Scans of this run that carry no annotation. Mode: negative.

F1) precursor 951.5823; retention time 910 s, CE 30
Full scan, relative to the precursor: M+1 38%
# major (> 50 %)
945.122 / 665.566 / 563.382 / 510.665 / 414.327 / 279.232 / 255.234 / 249.091 / 111.894
# moderate (15–50 %)
141.058

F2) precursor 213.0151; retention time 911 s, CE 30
# major (> 50 %)
197.991
# moderate (15–50 %)
213.015
# minor (≤ 15 %)
168.989

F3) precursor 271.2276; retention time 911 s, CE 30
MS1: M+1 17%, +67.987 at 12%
# major (> 50 %)
59.013
# moderate (15–50 %)
271.229

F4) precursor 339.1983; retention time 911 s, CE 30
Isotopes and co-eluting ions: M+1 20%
# major (> 50 %)
339.201
# moderate (15–50 %)
271.229 / 59.013
# minor (≤ 15 %)
300.275 / 161.841 / 92.109 / 73.012

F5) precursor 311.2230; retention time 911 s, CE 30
# major (> 50 %)
311.225 / 149.097
# moderate (15–50 %)
293.214 / 174.957
# minor (≤ 15 %)
272.936 / 262.008 / 231.199 / 152.986 / 88.978 / 59.013

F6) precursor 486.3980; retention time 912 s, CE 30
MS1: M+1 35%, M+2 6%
# major (> 50 %)
92.110
# moderate (15–50 %)
407.159 / 396.165 / 390.198 / 318.290 / 317.686 / 305.890 / 156.944 / 91.016 / 75.054

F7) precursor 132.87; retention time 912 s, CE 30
# major (> 50 %)
132.868
# minor (≤ 15 %)
115.004 / 112.986 / 75.008 / 71.013

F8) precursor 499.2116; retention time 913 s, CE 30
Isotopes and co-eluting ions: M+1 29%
# major (> 50 %)
357.775 / 221.879 / 158.059 / 112.985 / 92.110 / 65.916

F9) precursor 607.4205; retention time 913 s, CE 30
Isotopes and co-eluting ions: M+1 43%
# major (> 50 %)
283.283 / 280.887 / 210.660 / 114.477 / 87.451 / 75.397

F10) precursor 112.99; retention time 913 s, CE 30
# major (> 50 %)
68.995
# minor (≤ 15 %)
84.990

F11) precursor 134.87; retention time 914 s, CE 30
# major (> 50 %)
115.020

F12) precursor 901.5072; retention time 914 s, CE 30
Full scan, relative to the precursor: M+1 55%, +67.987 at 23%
# major (> 50 %)
833.519 / 279.233 / 255.233 / 241.013
# moderate (15–50 %)
553.279 / 391.227 / 297.037 / 223.001 / 152.996 / 112.985
# minor (≤ 15 %)
834.515 / 829.739 / 571.291 / 415.229 / 397.681 / 315.050 / 280.237 / 259.023 / 256.238 / 240.992 / 78.958

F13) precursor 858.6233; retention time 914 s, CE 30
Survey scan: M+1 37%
# major (> 50 %)
279.233
# moderate (15–50 %)
311.295
# minor (≤ 15 %)
307.264 / 281.249 / 280.238 / 241.011 / 168.043

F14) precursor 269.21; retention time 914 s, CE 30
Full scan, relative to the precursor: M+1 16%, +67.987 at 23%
# major (> 50 %)
269.211 / 225.222
# moderate (15–50 %)
62.963
# minor (≤ 15 %)
251.202 / 226.226 / 197.190 / 89.024 / 71.049

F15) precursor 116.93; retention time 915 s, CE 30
# major (> 50 %)
116.928
# minor (≤ 15 %)
99.925 / 99.009 / 89.014 / 73.029 / 63.038 / 59.013 / 56.917

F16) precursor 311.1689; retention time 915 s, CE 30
# major (> 50 %)
311.170
# moderate (15–50 %)
174.956 / 149.097
# minor (≤ 15 %)
293.214 / 286.701 / 140.007 / 130.861

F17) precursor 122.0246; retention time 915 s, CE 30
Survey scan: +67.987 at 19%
# major (> 50 %)
94.980
# moderate (15–50 %)
122.025 / 81.045

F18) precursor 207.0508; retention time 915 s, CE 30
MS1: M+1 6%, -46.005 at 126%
# major (> 50 %)
161.045
# moderate (15–50 %)
73.029
# minor (≤ 15 %)
133.050 / 131.035 / 92.103 / 89.024 / 85.029 / 59.013

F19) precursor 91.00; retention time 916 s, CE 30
# major (> 50 %)
70.926

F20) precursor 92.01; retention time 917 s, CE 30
# major (> 50 %)
65.014
# moderate (15–50 %)
71.846 / 54.507

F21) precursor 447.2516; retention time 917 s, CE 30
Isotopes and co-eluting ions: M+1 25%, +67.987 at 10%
# major (> 50 %)
279.233
# minor (≤ 15 %)
280.236 / 185.023 / 167.012

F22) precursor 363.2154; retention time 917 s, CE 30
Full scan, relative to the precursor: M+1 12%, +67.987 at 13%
# major (> 50 %)
295.227
# moderate (15–50 %)
59.013
# minor (≤ 15 %)
339.786 / 296.232 / 114.138 / 98.972 / 98.905 / 69.002 / 58.965

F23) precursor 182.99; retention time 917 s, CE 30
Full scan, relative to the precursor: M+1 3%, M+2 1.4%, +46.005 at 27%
# major (> 50 %)
112.985
# moderate (15–50 %)
68.995
# minor (≤ 15 %)
113.989

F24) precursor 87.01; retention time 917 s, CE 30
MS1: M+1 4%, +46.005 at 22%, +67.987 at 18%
# major (> 50 %)
87.008
# minor (≤ 15 %)
76.031 / 74.093

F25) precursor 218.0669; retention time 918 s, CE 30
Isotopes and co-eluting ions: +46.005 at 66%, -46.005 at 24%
# major (> 50 %)
172.958 / 128.035 / 117.020 / 99.009 / 71.004
# moderate (15–50 %)
88.066 / 70.919

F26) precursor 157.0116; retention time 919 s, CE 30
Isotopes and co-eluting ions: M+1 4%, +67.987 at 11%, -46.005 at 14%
# major (> 50 %)
89.024

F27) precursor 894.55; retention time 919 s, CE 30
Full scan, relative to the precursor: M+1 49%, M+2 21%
# major (> 50 %)
112.986
# minor (≤ 15 %)
279.234

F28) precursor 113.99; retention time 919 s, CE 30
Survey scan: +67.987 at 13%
# major (> 50 %)
68.995
# minor (≤ 15 %)
84.990

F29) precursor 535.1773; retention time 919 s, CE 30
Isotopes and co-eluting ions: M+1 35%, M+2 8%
# major (> 50 %)
469.165 / 98.972
# moderate (15–50 %)
470.169
# minor (≤ 15 %)
487.689 / 450.165 / 449.158 / 344.844 / 314.382 / 158.006 / 96.993 / 96.978

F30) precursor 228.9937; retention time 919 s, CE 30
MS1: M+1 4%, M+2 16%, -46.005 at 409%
# major (> 50 %)
112.986
# moderate (15–50 %)
182.989
# minor (≤ 15 %)
132.992 / 92.104 / 68.995

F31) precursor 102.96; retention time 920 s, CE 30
# major (> 50 %)
74.961 / 59.013
# moderate (15–50 %)
102.956 / 78.481 / 63.177

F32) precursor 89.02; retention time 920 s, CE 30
# major (> 50 %)
89.024
# minor (≤ 15 %)
71.013 / 66.057 / 59.013

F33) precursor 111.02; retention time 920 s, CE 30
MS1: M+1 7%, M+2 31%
# major (> 50 %)
59.013
# minor (≤ 15 %)
111.020

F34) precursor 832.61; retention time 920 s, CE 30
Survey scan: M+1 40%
# major (> 50 %)
281.249 / 279.233 / 255.233 / 241.012
# moderate (15–50 %)
391.226 / 283.264 / 223.001 / 152.996
# minor (≤ 15 %)
577.281 / 571.290 / 553.279 / 382.332 / 297.039 / 284.269 / 282.252 / 280.236 / 259.022 / 119.035 / 101.024 / 89.024 / 78.958 / 71.013 / 59.013

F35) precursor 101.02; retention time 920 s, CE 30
# major (> 50 %)
73.029 / 59.013
# minor (≤ 15 %)
89.031 / 71.013

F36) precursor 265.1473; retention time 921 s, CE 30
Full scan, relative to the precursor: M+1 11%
# major (> 50 %)
265.147
# moderate (15–50 %)
96.959
# minor (≤ 15 %)
194.077 / 134.861 / 129.975 / 112.986 / 63.020 / 61.987

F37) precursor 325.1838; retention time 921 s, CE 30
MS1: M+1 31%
# major (> 50 %)
325.184
# minor (≤ 15 %)
277.725 / 184.981 / 152.929

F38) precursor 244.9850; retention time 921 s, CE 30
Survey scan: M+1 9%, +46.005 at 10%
# major (> 50 %)
180.989
# minor (≤ 15 %)
231.494 / 169.706 / 119.122 / 110.342 / 104.888 / 61.809 / 56.686 / 54.754

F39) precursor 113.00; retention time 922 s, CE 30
# major (> 50 %)
68.995
# minor (≤ 15 %)
84.990

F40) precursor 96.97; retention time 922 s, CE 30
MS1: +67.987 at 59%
# major (> 50 %)
78.958
# moderate (15–50 %)
96.969

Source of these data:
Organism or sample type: Zea mays
Acquired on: Thermo Q Exactive Orbitrap
Material: Maize kernel
Time: 16 days after pollination
Method: negative mode
Treatment: control temperature (normal day / normal night)
This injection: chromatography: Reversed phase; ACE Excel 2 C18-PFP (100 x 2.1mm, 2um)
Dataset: 2014 Biotron Experiment Metabolites
